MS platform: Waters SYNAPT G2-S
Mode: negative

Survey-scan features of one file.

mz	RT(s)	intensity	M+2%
524.299	376	7.0e2	-
244.098	376	5.3e2	-
377.070	377	2.7e3	-
276.060	377	2.1e3	-
577.304	377	1.6e3	-
543.264	377	1.1e3	-
420.123	377	9.1e2	-
528.263	378	3.3e3	-
277.067	378	2.7e3	-
269.045	378	2.2e3	-
125.098	378	1.9e3	-
345.054	378	1.4e3	-
413.041	378	1.1e3	-
612.283	378	1.1e3	-
271.049	378	1.1e3	-
688.300	378	8.2e2	-
367.049	378	8.1e2	-
353.033	378	7.7e2	-
339.038	378	6.0e2	-
658.328	378	5.8e2	-
580.255	379	3.4e3	-
578.240	379	1.7e3	-
329.103	379	6.6e2	-
277.156	379	5.1e2	-
720.249	380	1.1e3	-
855.225	380	8.7e2	-
436.224	380	7.1e2	-
746.355	380	5.3e2	-
383.044	380	5.2e2	-
636.192	382	1.0e3	-
644.241	383	4.7e3	12
515.919	383	2.7e3	-
1068.533	383	2.3e3	22
614.208	383	1.4e3	-
1056.560	383	1.3e3	-
1181.511	383	1.0e3	-
473.131	383	5.8e2	-
1187.529	384	5.1e3	31
572.242	384	3.9e3	40
536.265	384	3.5e3	-
712.228	384	2.7e3	-
1047.525	384	1.8e3	-
516.414	384	1.6e3	-
780.215	384	1.4e3	-
666.224	384	1.3e3	-
598.238	385	4.4e3	-
353.135	385	3.3e3	-
723.386	385	2.0e3	-
1067.548	385	1.6e3	-
599.260	385	1.1e3	-
186.113	385	1.0e3	-
473.147	385	1.0e3	-
397.060	385	8.9e2	-
640.229	385	8.2e2	-
516.195	386	4.6e3	-
1113.526	386	2.1e3	-
542.279	386	1.8e3	-
1069.528	386	1.1e3	-
513.825	386	6.7e2	-
1084.495	386	6.3e2	-
513.335	386	5.1e2	-
517.228	387	2.8e3	-
615.211	387	7.3e2	-
360.148	388	3.1e3	-
626.297	388	2.1e3	-
854.219	388	2.1e3	-
713.232	388	8.7e2	-
848.202	388	8.4e2	-
734.212	388	7.5e2	-
682.193	388	7.3e2	-
922.204	388	7.2e2	-
226.108	389	4.4e3	-
786.231	389	4.1e3	-
526.247	389	2.1e3	-
1117.528	389	1.4e3	-
720.246	389	1.2e3	-
548.295	389	5.5e2	-
513.237	390	7.7e2	-
602.237	390	7.2e2	-
339.140	390	6.6e2	-
784.217	391	4.2e3	-
642.226	391	1.7e3	-
534.250	391	1.6e3	-
732.197	391	1.2e3	-
710.214	391	1.1e3	-
1185.510	391	9.4e2	-
513.185	391	8.7e2	-
676.337	391	8.0e2	-
920.191	391	7.9e2	-
550.216	391	6.7e2	-
1027.554	391	6.4e2	-
800.183	391	6.2e2	-
670.224	391	5.8e2	-
513.426	391	5.7e2	-
612.192	391	5.0e2	-
1115.511	392	3.4e3	59
570.227	392	2.4e3	-
596.223	392	2.3e3	-
1183.498	392	1.9e3	-
852.203	392	1.7e3	-
